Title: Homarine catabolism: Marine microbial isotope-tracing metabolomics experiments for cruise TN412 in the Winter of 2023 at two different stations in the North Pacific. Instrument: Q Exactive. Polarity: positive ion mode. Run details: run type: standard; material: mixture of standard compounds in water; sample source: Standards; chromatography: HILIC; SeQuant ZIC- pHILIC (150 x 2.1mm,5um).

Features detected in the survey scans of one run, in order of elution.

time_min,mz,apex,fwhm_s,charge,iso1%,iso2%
12.87,236.953,3.2e4,31,-,-,-
12.87,320.058,2.6e4,8,-,-,-
12.87,85.048,2.4e4,10,-,-,-
12.89,140.034,9.6e4,9,-,-,-
12.89,184.029,3.5e4,39,-,-,-
12.89,167.068,3.4e4,27,-,-,-
12.89,248.170,2.7e4,51,-,-,-
12.90,116.002,8.8e4,98,-,-,-
12.90,150.027,3.2e4,34,-,-,-
12.90,237.109,2.7e4,6,-,-,-
12.90,215.164,2.5e4,37,-,-,-
12.92,239.051,1.7e5,10,1,12,-
12.92,261.033,6.5e4,8,-,-,-
12.93,112.040,2.3e5,9,1,8,-
12.93,221.113,1.2e5,9,-,-,-
12.93,255.029,3.1e4,10,-,-,-
12.93,336.036,2.7e4,8,-,-,-
12.95,102.128,3.5e4,38,-,-,-
12.95,214.971,2.6e4,46,-,-,-
12.95,134.999,2.6e4,24,-,-,-
12.97,95.050,1.1e5,10,-,-,-
12.97,141.005,4.4e4,31,-,-,-
12.97,582.048,2.4e4,11,-,-,-
13.00,560.079,1.6e5,12,1,16,-
13.00,94.546,8.4e4,16,-,-,-
13.00,60.058,5.3e4,4,-,-,-
13.01,95.050,1.1e5,5,-,-,-
13.01,405.086,4.1e4,8,-,-,-
13.01,112.175,2.7e4,39,-,-,-
13.04,406.120,1.3e5,11,1,27,-
13.06,365.106,2.3e5,10,1,15,-
13.06,234.022,4.6e4,8,-,-,-
13.06,422.097,3.6e4,10,-,-,-
13.06,383.104,3.2e4,11,-,-,-
13.06,325.113,3.2e4,10,-,-,-
13.06,183.161,2.9e4,50,-,-,-
13.06,291.014,2.7e4,7,-,-,-
13.07,235.057,6.9e4,10,-,-,-
13.07,194.030,4.3e4,8,-,-,-
13.07,191.067,3.5e4,10,-,-,-
13.09,275.036,4.4e4,11,-,-,-
13.10,95.050,1.1e5,4,-,-,-
13.10,60.058,4.9e4,17,-,-,-
13.10,101.035,2.5e4,62,-,-,-
13.12,236.017,8.6e4,12,-,-,-
13.12,277.044,5.3e4,9,-,-,-
13.12,140.011,5.3e4,14,-,-,-
13.12,112.062,4.4e4,20,-,-,-
13.13,195.003,4.5e4,15,-,-,-
13.15,219.990,3.2e4,19,-,-,-
13.15,143.055,2.7e4,32,-,-,-
13.15,84.064,2.6e4,27,-,-,-
13.15,89.035,2.5e4,24,-,-,-
13.17,112.087,2.5e5,4,-,-,-
13.17,140.082,1.6e5,4,-,-,-
13.17,97.077,1.5e5,4,-,-,-
13.17,102.067,1.3e5,6,-,-,-
13.17,137.082,1.2e5,4,-,-,-
13.17,117.066,1.0e5,4,-,-,-
13.17,123.067,8.5e4,6,-,-,-
13.17,126.066,7.6e4,4,-,-,-
13.17,156.077,7.4e4,5,-,-,-
13.17,138.066,6.7e4,5,-,-,-
13.17,114.066,6.0e4,5,-,-,-
13.17,128.082,5.7e4,4,-,-,-
13.17,151.097,5.7e4,5,-,-,-
13.17,152.082,5.4e4,7,-,-,-
13.17,136.087,5.0e4,4,-,-,-
13.17,99.067,4.9e4,7,-,-,-
13.17,149.082,4.9e4,4,-,-,-
13.17,143.082,4.7e4,8,-,-,-
13.17,112.051,4.6e4,15,-,-,-
13.17,146.118,4.3e4,11,-,-,-
13.17,87.092,4.3e4,4,-,-,-
13.17,115.087,4.1e4,6,-,-,-
13.17,257.999,3.3e4,14,-,-,-
13.17,256.166,3.1e4,14,-,-,-
13.17,91.051,2.8e4,10,-,-,-
13.17,176.093,2.7e4,35,-,-,-
13.17,226.180,2.6e4,15,-,-,-
13.17,140.107,2.6e4,33,-,-,-
13.17,195.088,2.6e4,15,-,-,-
13.18,113.110,9.5e4,21,-,-,-
13.20,646.036,2.6e4,12,-,-,-
13.21,630.057,1.1e5,14,1,35,25
13.21,138.055,9.2e4,13,-,-,-
13.21,124.004,4.0e4,41,-,-,-
13.21,124.051,3.1e4,19,-,-,-
13.21,118.123,2.5e4,57,-,-,-
13.23,625.116,1.4e5,12,1,20,-
13.23,204.087,1.1e5,14,-,-,-
13.23,94.546,1.1e5,22,-,-,-
13.23,186.076,4.2e4,11,-,-,-
13.23,652.041,3.3e4,11,-,-,-
13.23,405.009,3.1e4,10,-,-,-
13.27,96.045,5.9e4,17,-,-,-
13.27,141.005,4.0e4,11,-,-,-
13.29,422.036,2.5e4,10,-,-,-
13.29,248.170,2.4e4,8,-,-,-
13.30,187.038,5.6e4,9,-,-,-
13.30,270.969,3.8e4,13,-,-,-
13.32,107.061,1.1e5,15,-,-,-
13.32,105.045,3.7e4,46,-,-,-
13.32,105.996,3.7e4,10,-,-,-
13.32,290.012,2.9e4,6,-,-,-
13.32,304.249,2.8e4,24,-,-,-
13.33,117.045,2.1e5,12,-,-,-
13.33,274.034,1.1e5,10,-,-,-
13.33,358.004,3.3e4,10,-,-,-
13.35,140.034,2.0e5,13,-,-,-
13.35,247.003,1.5e5,11,-,-,-
13.35,185.056,6.6e4,9,-,-,-
13.35,213.087,6.0e4,13,-,-,-
13.35,314.014,5.5e4,8,-,-,-
13.35,264.975,3.9e4,18,-,-,-
13.35,248.985,3.9e4,10,-,-,-
13.37,112.040,2.5e5,12,-,-,-
13.37,288.029,1.7e5,13,1,14,-
13.37,135.055,1.3e5,13,-,-,-
13.37,233.008,1.3e5,9,-,-,-
13.37,190.011,5.4e4,12,-,-,-
13.37,254.990,5.0e4,13,-,-,-
13.37,140.997,4.8e4,104,-,-,-
13.37,311.996,4.5e4,16,-,-,-
13.37,172.008,4.3e4,10,-,-,-
13.37,199.006,3.9e4,34,-,-,-
13.37,312.980,3.9e4,10,-,-,-
13.37,313.993,3.2e4,11,-,-,-
13.37,191.994,3.1e4,13,-,-,-
13.37,304.993,3.0e4,14,-,-,-
13.37,272.052,2.9e4,12,-,-,-
13.37,90.034,2.6e4,11,-,-,-
13.37,111.092,2.5e4,31,-,-,-
13.38,171.005,6.9e4,10,-,-,-
13.38,150.019,5.8e4,12,-,-,-
13.38,234.001,5.7e4,11,-,-,-
13.38,169.026,5.0e4,13,-,-,-
13.38,242.020,2.5e4,18,-,-,-
13.38,340.083,2.5e4,6,-,-,-
13.40,239.070,2.1e5,13,-,-,-
13.40,122.024,1.6e5,13,-,-,-
13.40,94.546,9.8e4,16,-,-,-
13.40,265.013,5.9e4,12,-,-,-
13.40,275.028,4.3e4,10,-,-,-
13.40,141.005,3.7e4,9,-,-,-
13.40,165.064,2.9e4,19,-,-,-
13.40,66.035,2.5e4,14,-,-,-
13.43,112.051,3.0e4,11,-,-,-
13.43,89.060,2.9e4,26,-,-,-
13.43,197.995,2.7e4,5,-,-,-
13.44,223.987,5.5e4,48,-,-,-
13.44,77.039,4.7e4,38,-,-,-
13.44,302.066,2.7e4,9,-,-,-
13.47,64.017,3.6e4,19,-,-,-
13.47,188.924,2.8e4,52,-,-,-
13.50,349.055,3.9e4,18,-,-,-
13.55,286.071,8.5e4,12,-,-,-
13.55,60.058,4.8e4,6,-,-,-
13.55,302.048,3.0e4,7,-,-,-
13.57,91.030,3.8e4,27,-,-,-
13.58,82.538,2.3e5,5,-,-,-
13.60,94.546,9.9e4,14,-,-,-
13.60,113.110,8.3e4,7,-,-,-
13.60,88.022,4.3e4,14,-,-,-
13.63,396.970,3.6e4,57,-,-,-
13.64,117.066,2.5e5,4,-,-,-
13.64,136.087,2.3e5,4,-,-,-
13.64,123.067,2.2e5,4,-,-,-
13.64,114.066,2.2e5,4,-,-,-
13.64,85.077,2.1e5,4,-,-,-
13.64,128.082,1.9e5,4,-,-,-
13.64,152.082,1.8e5,6,-,-,-
13.64,156.077,1.8e5,7,-,-,-
13.64,138.066,1.7e5,4,-,-,-
13.64,89.072,1.6e5,4,-,-,-
13.64,166.098,1.6e5,4,-,-,-
13.64,116.082,1.6e5,9,-,-,-
13.64,163.098,1.4e5,7,-,-,-
13.64,142.061,1.3e5,4,-,-,-
13.64,153.077,1.2e5,5,-,-,-
13.64,87.056,1.2e5,4,-,-,-
13.64,90.092,1.2e5,288,-,-,-
13.64,127.087,1.1e5,5,-,-,-
13.64,103.087,1.1e5,4,-,-,-
13.64,176.093,1.0e5,5,-,-,-
13.64,100.051,1.0e5,7,-,-,-
13.64,115.087,1.0e5,5,-,-,-
13.64,69.045,9.8e4,7,-,-,-
13.64,129.066,9.6e4,6,-,-,-
13.64,195.088,9.2e4,6,-,-,-
13.64,108.056,8.9e4,4,-,-,-
13.64,100.040,8.7e4,4,-,-,-
13.64,132.102,8.7e4,6,-,-,-
13.64,109.076,8.5e4,4,-,-,-
13.64,150.078,7.2e4,4,-,-,-
13.64,99.092,6.4e4,7,-,-,-
13.64,96.081,5.2e4,148,-,-,-
13.64,90.055,4.2e4,4,-,-,-
13.64,130.061,4.0e4,4,-,-,-
13.64,186.944,3.0e4,57,-,-,-
13.64,282.030,2.6e4,11,-,-,-
13.66,95.050,1.2e5,8,-,-,-
13.66,219.990,2.9e4,19,-,-,-
13.66,501.914,2.5e4,15,-,-,-
13.67,278.994,3.5e4,14,-,-,-
13.69,101.028,2.5e4,21,-,-,-
13.74,91.030,3.4e4,20,-,-,-
13.74,294.022,3.2e4,10,-,-,-
13.74,167.068,2.7e4,28,-,-,-
13.74,453.999,2.6e4,30,-,-,-
13.75,97.029,1.2e5,12,-,-,-
13.77,261.037,1.1e5,11,-,-,-
13.77,113.109,8.2e4,14,-,-,-
13.77,324.033,5.4e4,15,-,-,-
13.77,213.016,4.5e4,9,-,-,-
13.77,324.006,2.5e4,14,-,-,-
13.78,60.058,5.3e4,15,-,-,-
13.78,283.019,3.6e4,13,-,-,-
13.78,140.011,2.9e4,7,-,-,-
13.78,116.011,2.8e4,12,-,-,-
13.80,112.087,2.2e5,4,-,-,-
13.80,137.082,1.5e5,4,-,-,-
13.81,252.996,2.7e4,10,-,-,-
13.83,308.029,1.1e5,19,1,24,-
13.83,278.064,8.8e4,14,-,-,-
13.84,80.980,2.7e4,49,-,-,-
13.86,111.056,2.5e5,4,-,-,-
13.86,111.092,2.5e5,5,-,-,-
13.86,87.056,2.5e5,4,-,-,-
13.86,166.098,2.4e5,4,-,-,-
13.86,69.045,2.3e5,5,-,-,-
13.86,103.087,2.3e5,4,-,-,-
13.86,153.077,2.0e5,7,-,-,-
13.86,142.061,1.9e5,5,-,-,-
13.86,108.056,1.9e5,4,-,-,-
13.86,109.076,1.8e5,4,-,-,-
13.86,176.093,1.8e5,5,-,-,-
13.86,100.040,1.6e5,4,-,-,-
13.86,148.087,1.6e5,7,-,-,-
13.86,132.102,1.5e5,4,-,-,-
13.86,165.114,1.4e5,4,-,-,-
13.86,134.071,1.3e5,7,-,-,-
13.86,150.078,1.3e5,4,-,-,-
13.86,96.056,1.2e5,5,-,-,-
13.86,124.051,1.2e5,4,-,-,-
13.86,102.034,1.2e5,19,-,-,-
13.86,195.088,1.2e5,8,-,-,-
13.86,81.045,1.1e5,8,-,-,-
13.86,103.051,1.1e5,5,-,-,-
13.86,85.040,1.1e5,4,-,-,-
13.86,135.067,1.0e5,6,-,-,-
13.86,180.088,9.3e4,3,-,-,-
13.86,195.124,8.4e4,4,-,-,-
13.86,173.082,8.3e4,8,-,-,-
13.86,91.051,7.6e4,4,-,-,-
13.86,88.051,7.4e4,4,-,-,-
13.86,114.055,6.7e4,7,-,-,-
13.86,72.045,6.7e4,4,-,-,-
13.86,60.058,6.6e4,7,-,-,-
13.86,130.061,6.5e4,7,-,-,-
13.86,120.056,5.9e4,5,-,-,-
13.86,111.067,5.7e4,7,-,-,-
13.86,89.035,5.6e4,5,-,-,-
13.86,82.066,4.8e4,6,-,-,-
13.86,141.114,3.6e4,7,-,-,-
13.86,139.050,3.2e4,22,-,-,-
13.86,170.129,2.8e4,9,-,-,-
13.86,120.066,2.6e4,44,-,-,-
13.86,159.066,2.6e4,24,-,-,-
13.86,92.071,2.5e4,20,-,-,-
13.88,82.538,2.3e5,18,-,-,-
13.88,102.128,2.8e4,56,-,-,-
13.89,95.050,1.2e5,18,-,-,-
13.91,491.033,8.4e4,19,1,26,-
13.91,113.110,6.9e4,12,-,-,-
13.92,102.022,1.5e5,87,-,-,-
13.92,94.546,9.1e4,23,-,-,-
13.94,428.037,1.0e5,17,-,-,-
13.94,468.017,4.9e4,12,-,-,-
13.95,220.920,2.8e4,72,-,-,-
13.95,130.086,2.6e4,57,-,-,-
13.95,219.989,2.5e4,44,-,-,-
13.97,116.017,2.8e4,7,-,-,-
13.97,437.997,2.7e4,16,-,-,-
13.98,352.980,2.5e4,19,-,-,-
14.00,195.975,6.3e4,49,-,-,-
14.01,231.983,1.3e5,75,-,-,-
14.01,141.005,7.0e4,19,-,-,-
14.01,450.006,3.0e4,19,-,-,-
14.01,196.961,2.6e4,30,-,-,-
14.01,97.065,2.4e4,10,-,-,-
14.03,95.050,1.3e5,7,-,-,-
14.03,241.019,9.5e4,89,-,-,-
14.03,242.020,3.1e4,50,-,-,-
14.05,270.012,2.8e4,145,-,-,-
14.06,238.988,5.6e4,68,-,-,-
14.09,116.002,1.1e5,160,-,-,-
14.09,94.546,9.2e4,27,-,-,-
14.11,80.050,6.8e4,24,-,-,-
14.12,112.062,1.9e5,8,-,-,-
14.12,212.074,1.6e5,19,-,-,-
14.12,159.022,7.4e4,5,-,-,-
14.12,96.045,6.6e4,11,-,-,-
14.12,96.056,6.5e4,5,-,-,-
14.12,97.040,6.2e4,19,-,-,-
14.12,107.061,2.6e4,12,-,-,-
14.12,127.112,2.5e4,19,-,-,-
14.14,324.077,3.4e4,65,-,-,-
14.14,354.099,3.3e4,56,-,-,-
14.15,118.035,1.1e5,52,-,-,-
14.15,318.112,1.0e5,56,-,-,-
14.15,137.057,3.0e4,9,-,-,-
14.15,334.090,2.9e4,30,-,-,-
14.15,215.164,2.7e4,37,-,-,-
14.15,70.041,2.5e4,9,-,-,-
14.17,95.050,1.7e5,19,1,7,-
14.17,589.031,1.4e5,10,-,-,-
14.17,422.036,1.0e5,10,-,-,-
14.17,567.063,4.2e4,10,-,-,-
14.17,218.003,3.1e4,66,-,-,-
14.17,611.014,3.0e4,9,-,-,-
14.17,343.296,2.6e4,24,-,-,-
14.18,176.026,2.9e4,38,-,-,-
14.18,141.091,2.4e4,50,-,-,-
14.20,77.039,6.2e4,27,-,-,-
14.22,119.069,1.5e5,659,-,-,-
14.22,154.948,5.1e4,76,-,-,-
14.22,590.033,4.3e4,12,-,-,-
14.22,591.031,2.8e4,8,-,-,-
14.22,84.045,2.5e4,35,-,-,-
14.23,259.148,3.8e4,19,-,-,-
14.23,605.010,3.2e4,14,-,-,-
14.23,167.068,2.8e4,30,-,-,-
14.23,113.046,2.5e4,19,-,-,-
14.25,304.249,2.6e4,33,-,-,-
14.28,253.965,4.2e4,44,-,-,-
14.29,178.963,3.0e4,18,-,-,-
14.29,400.244,3.0e4,45,-,-,-
14.31,150.027,2.8e4,41,-,-,-
14.32,237.987,1.4e5,77,-,-,-
14.32,239.985,5.9e4,64,1,24,-
14.32,414.981,3.8e4,14,-,-,-
14.34,140.004,2.0e5,53,-,-,-
14.34,190.957,9.1e4,43,-,-,-
14.34,77.039,6.4e4,41,-,-,-
14.34,392.288,3.1e4,45,-,-,-
14.34,496.918,3.0e4,30,-,-,-
14.34,226.180,2.8e4,65,-,-,-
14.35,94.546,9.1e4,20,-,-,-
14.35,91.543,5.7e4,42,-,-,-
14.35,214.971,3.5e4,51,-,-,-
14.35,191.957,2.9e4,29,-,-,-
14.35,140.107,2.6e4,67,-,-,-
14.35,308.991,2.6e4,42,-,-,-
14.37,60.058,4.9e4,24,-,-,-
14.37,163.033,2.6e4,12,-,-,-
14.39,236.953,3.2e4,57,-,-,-
14.40,501.914,2.7e4,22,-,-,-
14.40,165.064,2.6e4,7,-,-,-
14.42,115.076,2.5e4,56,-,-,-
14.43,240.022,8.9e4,75,-,-,-
14.43,216.006,5.6e4,45,-,-,-
14.43,83.038,5.2e4,32,-,-,-
14.43,212.938,4.6e4,39,-,-,-
14.43,60.058,4.1e4,4,-,-,-
14.45,99.067,4.2e4,5,-,-,-
14.45,135.067,2.6e4,10,-,-,-
14.48,101.028,2.8e4,26,-,-,-
14.49,95.050,1.5e5,11,1,11,-
14.49,114.956,1.1e5,72,-,-,-
14.49,159.030,6.6e4,53,-,-,-
14.49,427.062,6.0e4,12,-,-,-
14.49,157.980,5.3e4,73,-,-,-
14.51,135.102,2.9e4,31,-,-,-
14.53,324.033,6.4e4,12,-,-,-
14.53,152.057,6.0e4,14,-,-,-
14.53,170.027,3.4e4,51,-,-,-
14.53,142.996,2.6e4,92,-,-,-
14.54,60.058,4.4e4,13,-,-,-
14.56,136.087,2.5e5,4,-,-,-
14.56,123.067,2.4e5,4,-,-,-
14.56,95.061,2.3e5,4,-,-,-
14.56,125.071,2.1e5,4,-,-,-
14.56,149.082,2.1e5,6,-,-,-
14.56,152.082,2.0e5,4,-,-,-
14.56,138.066,1.8e5,5,-,-,-
14.56,114.067,1.4e5,5,-,-,-
14.56,166.098,1.4e5,4,-,-,-
14.56,109.076,1.3e5,4,-,-,-
14.56,176.093,1.2e5,5,-,-,-
14.56,153.077,1.1e5,5,-,-,-
14.56,108.056,1.0e5,4,-,-,-
14.56,117.066,9.6e4,4,-,-,-
14.56,94.546,9.5e4,23,-,-,-
14.56,111.092,9.3e4,4,-,-,-
14.56,128.082,9.0e4,4,-,-,-
14.56,142.061,8.6e4,4,-,-,-
14.56,195.088,8.1e4,6,-,-,-
14.56,112.051,7.4e4,7,-,-,-
14.56,100.051,6.9e4,6,-,-,-
